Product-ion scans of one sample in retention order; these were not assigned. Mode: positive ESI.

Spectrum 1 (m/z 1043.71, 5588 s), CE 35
strong (>30%): 522.36 504.39
medium (5-30%): 625.44

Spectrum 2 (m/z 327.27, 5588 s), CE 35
strong (>30%): 310.18
medium (5-30%): 282.31 250.20 214.14
weak (<5%): 228.07 292.34

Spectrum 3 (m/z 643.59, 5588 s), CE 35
strong (>30%): 335.41 625.45
medium (5-30%): 569.41 336.41 611.53 543.58 643.70 607.31 612.65 411.06 484.81 351.21 495.49 323.30 541.86 357.38 576.83 598.24

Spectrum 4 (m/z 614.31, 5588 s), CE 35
strong (>30%): 596.63 568.32 597.37 227.29 554.68 558.25
medium (5-30%): 578.95 578.35 595.60 466.09 381.13 583.50 307.43 555.42 331.09 195.12 277.06 437.31

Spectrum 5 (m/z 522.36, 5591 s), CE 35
strong (>30%): 505.49
medium (5-30%): 184.00 504.44 185.03

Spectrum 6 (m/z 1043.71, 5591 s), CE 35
strong (>30%): 522.45 504.38
medium (5-30%): 625.44 536.43

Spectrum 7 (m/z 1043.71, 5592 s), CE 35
strong (>30%): 522.37 504.42
medium (5-30%): 523.41 505.40 625.33 536.46
weak (<5%): 626.31 985.37

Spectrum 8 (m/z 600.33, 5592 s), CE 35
strong (>30%): 262.10
medium (5-30%): 582.37 182.08 184.91 244.04
weak (<5%): 583.31 203.03

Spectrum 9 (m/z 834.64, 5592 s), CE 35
strong (>30%): 496.46
medium (5-30%): 419.48 339.22

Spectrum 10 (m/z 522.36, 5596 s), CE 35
strong (>30%): 504.42 505.41 184.00
medium (5-30%): 185.00

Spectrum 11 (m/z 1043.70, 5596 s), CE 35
strong (>30%): 522.41 504.42
medium (5-30%): 523.38 505.50 536.46 625.31

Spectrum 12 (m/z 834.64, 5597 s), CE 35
strong (>30%): 496.32
medium (5-30%): 419.32 339.37

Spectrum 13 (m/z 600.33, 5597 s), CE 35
strong (>30%): 262.08 582.39
medium (5-30%): 184.94 244.03
weak (<5%): 181.99 504.32

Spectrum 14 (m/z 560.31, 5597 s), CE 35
strong (>30%): 501.23
medium (5-30%): 541.63 542.58 515.54 180.60 295.43 543.40 528.51 353.26 361.13
weak (<5%): 509.28 377.31 525.35 254.94 465.29 479.01

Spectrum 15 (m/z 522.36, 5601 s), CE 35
strong (>30%): 504.42 184.03

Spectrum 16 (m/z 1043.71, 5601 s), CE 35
strong (>30%): 522.35 504.46
medium (5-30%): 523.46 625.38 505.44 536.35

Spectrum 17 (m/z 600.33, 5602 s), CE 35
strong (>30%): 262.03
medium (5-30%): 582.34 184.89 182.07 244.00
weak (<5%): 583.28

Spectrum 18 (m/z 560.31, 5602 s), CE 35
strong (>30%): 501.31
medium (5-30%): 542.01 543.02 515.51
weak (<5%): 506.08 560.50 523.12 543.71

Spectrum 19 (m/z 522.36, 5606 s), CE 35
strong (>30%): 504.42 184.05

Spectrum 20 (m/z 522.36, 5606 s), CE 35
strong (>30%): 505.45 506.40 183.96
medium (5-30%): 185.00 504.59 186.05

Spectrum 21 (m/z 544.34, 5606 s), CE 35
strong (>30%): 485.28
weak (<5%): 526.29

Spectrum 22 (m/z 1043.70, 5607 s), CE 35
strong (>30%): 523.40 522.39 505.46 504.43
medium (5-30%): 524.46 626.38 537.53 506.58 625.47 536.41
weak (<5%): 627.39

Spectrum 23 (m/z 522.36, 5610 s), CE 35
strong (>30%): 504.42 184.09

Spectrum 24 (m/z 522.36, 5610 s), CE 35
strong (>30%): 506.43
medium (5-30%): 183.98 505.43 185.03
weak (<5%): 185.98

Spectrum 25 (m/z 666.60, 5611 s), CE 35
strong (>30%): 648.20 648.84 631.37 620.24
medium (5-30%): 643.30 521.20 606.40 421.47 436.39 324.99 603.30 415.64 493.29 578.26 592.20 395.85 451.35 311.75

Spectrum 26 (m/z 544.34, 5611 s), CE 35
strong (>30%): 485.33
medium (5-30%): 526.34

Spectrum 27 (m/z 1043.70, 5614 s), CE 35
strong (>30%): 522.34 504.50
medium (5-30%): 625.26 536.39

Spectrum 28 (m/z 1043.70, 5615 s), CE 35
strong (>30%): 523.40 522.40 505.45 504.50
medium (5-30%): 524.48 626.37 506.40 625.44
weak (<5%): 537.44 627.40 536.46

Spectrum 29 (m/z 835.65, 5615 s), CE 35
strong (>30%): 496.38
medium (5-30%): 497.53 419.34 339.33
weak (<5%): 420.38

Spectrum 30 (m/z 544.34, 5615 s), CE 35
strong (>30%): 485.32

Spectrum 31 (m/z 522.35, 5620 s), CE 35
strong (>30%): 505.42 504.45 183.97
medium (5-30%): 184.99

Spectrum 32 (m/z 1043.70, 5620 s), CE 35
strong (>30%): 522.43 504.43
medium (5-30%): 625.25 536.42

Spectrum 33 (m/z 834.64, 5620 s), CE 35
strong (>30%): 496.36
medium (5-30%): 419.41 339.44

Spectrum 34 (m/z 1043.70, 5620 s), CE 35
strong (>30%): 523.41 522.40 505.42 504.54
medium (5-30%): 524.42 625.42 626.32 536.40 537.65
weak (<5%): 506.58 986.01

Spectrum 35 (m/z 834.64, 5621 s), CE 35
strong (>30%): 496.37
medium (5-30%): 497.41 419.36 339.41
weak (<5%): 420.46

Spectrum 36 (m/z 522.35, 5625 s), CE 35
strong (>30%): 505.49 504.45 183.99
medium (5-30%): 185.04

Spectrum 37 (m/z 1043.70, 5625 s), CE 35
strong (>30%): 522.40 504.36
medium (5-30%): 536.43 625.32

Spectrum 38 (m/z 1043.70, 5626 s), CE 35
strong (>30%): 522.39 504.36
medium (5-30%): 523.40 625.27 505.36 536.39

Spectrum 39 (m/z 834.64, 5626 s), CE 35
strong (>30%): 496.39
medium (5-30%): 419.38 339.42

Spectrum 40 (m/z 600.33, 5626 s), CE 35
strong (>30%): 261.97 582.40
medium (5-30%): 182.02 244.05 184.86
weak (<5%): 339.20

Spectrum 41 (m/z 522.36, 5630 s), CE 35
strong (>30%): 504.45 184.08

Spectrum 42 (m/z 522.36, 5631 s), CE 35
strong (>30%): 505.40 504.41 183.98
medium (5-30%): 185.06

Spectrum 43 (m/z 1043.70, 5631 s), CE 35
strong (>30%): 522.35 504.40 523.49
medium (5-30%): 625.36 505.55 536.44

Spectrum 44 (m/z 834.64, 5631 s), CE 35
strong (>30%): 496.48
medium (5-30%): 419.36 339.44

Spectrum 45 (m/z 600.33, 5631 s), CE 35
strong (>30%): 262.10
medium (5-30%): 582.42 182.07 184.97 244.05

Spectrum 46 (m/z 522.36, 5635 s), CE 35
strong (>30%): 504.42 184.09

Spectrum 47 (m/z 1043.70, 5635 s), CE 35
strong (>30%): 522.39 504.42
medium (5-30%): 523.38 625.30 505.42 536.44

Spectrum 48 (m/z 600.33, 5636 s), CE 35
strong (>30%): 261.99 582.49
medium (5-30%): 182.01 185.06 504.62
weak (<5%): 244.08 581.81

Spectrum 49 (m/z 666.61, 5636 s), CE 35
strong (>30%): 648.49 336.37 334.15 649.34 608.40 577.57 406.66 620.34 281.14
medium (5-30%): 612.16 451.31 494.50 311.22 597.32 592.57 369.19 278.95 449.40

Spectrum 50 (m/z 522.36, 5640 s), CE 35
strong (>30%): 504.45
medium (5-30%): 184.04

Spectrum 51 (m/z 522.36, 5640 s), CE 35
strong (>30%): 506.38 505.43
medium (5-30%): 183.99 185.02 186.08
weak (<5%): 504.54

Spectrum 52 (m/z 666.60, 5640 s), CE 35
strong (>30%): 648.32 631.31 630.40 606.45 608.52 649.77 649.16 554.58 617.25
medium (5-30%): 311.10 334.29 313.24 569.81 496.74 391.23 559.58 464.44 634.70

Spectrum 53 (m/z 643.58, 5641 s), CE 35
strong (>30%): 625.47 335.52 336.35
medium (5-30%): 569.30 609.58 553.38 267.12 585.56 626.37 583.33 469.51 380.71 284.17 395.41 597.53 353.46 522.59 281.20

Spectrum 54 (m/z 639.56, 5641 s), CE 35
strong (>30%): 621.46 406.94 389.41 611.47 387.11
medium (5-30%): 369.47 371.28 551.37 622.45 604.82 481.43 565.14 453.36 205.10 447.08 576.39 548.39 319.31

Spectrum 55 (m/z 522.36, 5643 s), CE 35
strong (>30%): 506.43
medium (5-30%): 183.97 505.71 185.02 186.09 504.60

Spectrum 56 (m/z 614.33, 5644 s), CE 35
strong (>30%): 596.56 595.84 578.62 478.39 597.44 555.39
medium (5-30%): 333.02 305.21 406.31 553.47 452.52 562.97 529.02 558.02 540.57 307.48 572.29 309.07

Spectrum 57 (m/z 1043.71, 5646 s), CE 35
strong (>30%): 522.40 504.36
medium (5-30%): 625.31 536.47

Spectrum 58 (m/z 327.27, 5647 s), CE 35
strong (>30%): 310.21
medium (5-30%): 309.29 250.22 282.28 292.21
weak (<5%): 228.18 214.15

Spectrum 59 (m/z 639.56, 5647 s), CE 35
strong (>30%): 621.35 389.29 406.88 371.33
medium (5-30%): 611.61 387.12 369.49 205.07 345.22 565.37 249.35 622.32 603.46 347.40 393.24 551.20 373.11 201.05

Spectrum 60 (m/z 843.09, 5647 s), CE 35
strong (>30%): 824.61 469.18 657.59 806.54 545.36 757.13 726.50 534.41 659.63 783.50 635.59 497.28 751.58 580.40 781.99 633.52 505.37
medium (5-30%): 695.82

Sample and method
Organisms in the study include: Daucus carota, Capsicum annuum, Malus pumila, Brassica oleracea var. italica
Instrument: LTQ-FT (Thermo Fisher Scientific)
This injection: tissue: peeled fruit; isolate: KDRI2022_SE62_KP011; organism: Citrus sinensis
Title: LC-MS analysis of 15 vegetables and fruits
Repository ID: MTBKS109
